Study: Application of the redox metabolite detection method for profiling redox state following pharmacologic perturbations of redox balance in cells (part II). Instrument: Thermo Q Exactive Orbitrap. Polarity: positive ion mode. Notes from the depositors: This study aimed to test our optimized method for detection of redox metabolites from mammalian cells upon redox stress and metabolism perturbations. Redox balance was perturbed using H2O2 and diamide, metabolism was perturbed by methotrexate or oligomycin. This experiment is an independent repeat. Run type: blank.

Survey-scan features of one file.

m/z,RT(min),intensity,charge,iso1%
168.123,15.65,4.5e4,-,-
188.129,15.65,4.2e4,-,-
233.190,15.65,3.5e4,-,-
218.139,15.65,3.5e4,-,-
186.149,15.65,3.5e4,-,-
251.200,15.65,3.4e4,-,-
215.164,15.65,3.3e4,-,-
179.128,15.65,3.0e4,-,-
386.868,15.65,2.5e4,-,-
124.040,15.65,2.4e4,-,-
251.164,15.65,2.3e4,-,-
221.074,15.69,4.6e4,-,-
416.373,15.69,4.1e4,-,-
398.874,15.69,4.0e4,-,-
176.989,15.69,3.7e4,-,-
156.138,15.69,3.6e4,-,-
177.113,15.73,4.4e4,-,-
322.885,15.73,3.9e4,-,-
109.101,15.73,3.5e4,-,-
91.054,15.73,3.2e4,-,-
418.861,15.76,4.1e4,-,-
212.105,15.80,5.2e4,-,-
200.201,15.80,3.6e4,-,-
167.034,15.80,3.1e4,-,-
251.046,15.80,3.1e4,-,-
187.096,15.80,2.9e4,-,-
445.164,15.84,4.2e4,-,-
171.101,15.84,4.0e4,-,-
257.149,15.84,3.6e4,-,-
241.216,15.84,3.4e4,-,-
145.035,15.84,3.3e4,-,-
187.133,15.84,3.0e4,-,-
128.071,15.87,3.8e4,-,-
176.989,15.87,3.8e4,-,-
252.003,15.87,3.2e4,-,-
280.175,15.87,3.2e4,-,-
182.966,15.87,3.1e4,-,-
198.128,15.91,4.0e4,-,-
223.096,15.91,3.6e4,-,-
126.091,15.91,3.5e4,-,-
335.157,15.91,3.2e4,-,-
234.134,15.91,3.2e4,-,-
151.075,15.91,2.9e4,-,-
100.039,15.91,2.6e4,-,-
139.017,15.95,4.8e4,-,-
171.101,15.95,4.6e4,-,-
142.086,15.95,4.5e4,-,-
242.919,15.95,4.5e4,-,-
760.219,15.95,3.9e4,-,-
206.089,15.95,3.8e4,-,-
135.080,15.95,3.7e4,-,-
330.873,15.95,3.6e4,-,-
206.067,15.95,3.5e4,-,-
198.112,15.95,3.5e4,-,-
121.040,15.95,3.3e4,-,-
416.373,15.95,3.3e4,-,-
488.358,15.95,2.9e4,-,-
425.287,15.95,2.8e4,-,-
212.105,15.98,5.3e4,-,-
233.967,15.98,3.9e4,-,-
183.138,15.98,3.9e4,-,-
173.117,15.98,3.7e4,-,-
274.918,15.98,3.6e4,-,-
272.258,15.98,3.5e4,-,-
260.943,15.98,3.4e4,-,-
131.162,15.98,3.3e4,-,-
130.086,15.98,3.2e4,-,-
215.164,15.98,3.0e4,-,-
160.097,15.98,2.5e4,-,-
258.922,16.02,4.0e4,-,-
144.927,16.02,3.5e4,-,-
157.134,16.02,3.1e4,-,-
365.206,16.02,3.0e4,-,-
193.134,16.02,2.9e4,-,-
262.932,16.05,4.1e4,-,-
223.169,16.05,3.9e4,-,-
127.112,16.05,3.7e4,-,-
151.075,16.05,3.6e4,-,-
253.967,16.05,3.5e4,-,-
251.070,16.05,3.4e4,-,-
255.232,16.05,3.3e4,-,-
213.148,16.05,2.9e4,-,-
308.279,16.05,2.0e4,-,-
342.872,16.09,4.7e4,-,-
418.860,16.09,3.9e4,-,-
186.149,16.09,3.8e4,-,-
279.180,16.09,2.7e4,-,-
221.972,16.13,4.2e4,-,-
74.060,16.13,3.9e4,-,-
212.164,16.13,3.9e4,-,-
155.118,16.13,3.8e4,-,-
230.175,16.13,3.7e4,-,-
91.054,16.13,3.6e4,-,-
280.904,16.13,3.5e4,-,-
174.013,16.13,3.0e4,-,-
229.143,16.13,2.8e4,-,-
300.201,16.16,5.2e4,-,-
284.196,16.16,4.8e4,-,-
232.169,16.16,4.5e4,-,-
168.123,16.16,4.2e4,-,-
200.173,16.16,4.0e4,-,-
223.096,16.16,3.8e4,-,-
181.998,16.16,2.9e4,-,-
360.889,16.20,3.7e4,-,-
115.095,16.20,3.0e4,-,-
156.138,16.24,5.1e4,-,-
142.086,16.24,4.3e4,-,-
402.870,16.24,4.1e4,-,-
178.035,16.24,3.9e4,-,-
405.299,16.24,3.6e4,-,-
425.287,16.24,3.5e4,-,-
209.190,16.24,3.5e4,-,-
238.165,16.24,3.4e4,-,-
131.162,16.24,3.4e4,-,-
198.956,16.24,3.3e4,-,-
123.055,16.24,3.2e4,-,-
137.096,16.24,3.2e4,-,-
251.047,16.24,3.0e4,-,-
371.315,16.24,2.7e4,-,-
171.101,16.27,4.5e4,-,-
290.269,16.27,3.4e4,-,-
342.169,16.27,3.3e4,-,-
305.251,16.27,3.3e4,-,-
180.102,16.27,3.2e4,-,-
100.039,16.27,2.9e4,-,-
129.091,16.27,2.3e4,-,-
90.091,16.31,5.2e4,-,-
211.097,16.31,5.0e4,-,-
304.175,16.31,4.6e4,-,-
162.929,16.31,4.1e4,-,-
165.091,16.31,3.9e4,-,-
240.931,16.31,3.8e4,-,-
234.134,16.31,3.5e4,-,-
233.211,16.31,2.2e4,-,-
179.128,16.35,3.4e4,-,-
302.886,16.35,3.1e4,-,-
198.128,16.35,3.1e4,-,-
257.149,16.35,3.0e4,-,-
201.160,16.35,2.9e4,-,-
115.954,16.38,5.1e4,-,-
199.133,16.38,3.9e4,-,-
278.269,16.38,3.4e4,-,-
330.873,16.38,3.2e4,-,-
272.258,16.38,3.1e4,-,-
181.998,16.38,2.8e4,-,-
145.035,16.38,2.7e4,-,-
274.944,16.38,2.7e4,-,-
103.956,16.38,2.5e4,-,-
139.018,16.42,5.1e4,-,-
170.118,16.42,4.6e4,-,-
280.175,16.42,3.9e4,-,-
157.134,16.42,3.8e4,-,-
200.201,16.42,3.6e4,-,-
218.139,16.42,3.4e4,-,-
193.122,16.42,3.1e4,-,-
156.102,16.42,2.6e4,-,-
223.980,16.46,3.7e4,-,-
153.993,16.46,3.2e4,-,-
130.086,16.46,2.6e4,-,-
256.165,16.46,2.5e4,-,-
344.034,16.49,4.0e4,-,-
187.133,16.49,3.9e4,-,-
327.078,16.49,3.8e4,-,-
202.144,16.49,3.6e4,-,-
87.044,16.49,3.5e4,-,-
173.117,16.49,3.5e4,-,-
255.232,16.49,3.2e4,-,-
171.101,16.53,4.4e4,-,-
360.889,16.53,3.9e4,-,-
258.922,16.53,3.8e4,-,-
416.373,16.53,3.6e4,-,-
112.967,16.53,3.2e4,-,-
326.146,16.57,4.2e4,-,-
109.101,16.57,3.7e4,-,-
223.169,16.57,3.5e4,-,-
183.138,16.57,3.2e4,-,-
180.102,16.57,2.9e4,-,-
252.003,16.57,2.7e4,-,-
128.071,16.60,3.2e4,-,-
151.075,16.60,2.7e4,-,-
225.148,16.60,2.7e4,-,-
284.888,16.64,3.1e4,-,-
372.886,16.68,4.5e4,-,-
123.080,16.68,4.2e4,-,-
624.235,16.68,3.6e4,-,-
425.287,16.68,3.5e4,-,-
280.175,16.68,3.4e4,-,-
251.164,16.68,3.0e4,-,-
125.060,16.68,2.4e4,-,-
159.100,16.71,5.0e4,-,-
262.932,16.71,5.0e4,-,-
760.218,16.71,3.8e4,-,-
167.034,16.71,3.4e4,-,-
272.258,16.71,2.9e4,-,-
115.095,16.71,2.8e4,-,-
306.902,16.71,2.8e4,-,-
262.939,16.71,2.5e4,-,-
171.100,16.75,4.8e4,-,-
405.199,16.75,4.4e4,-,-
342.169,16.75,3.8e4,-,-
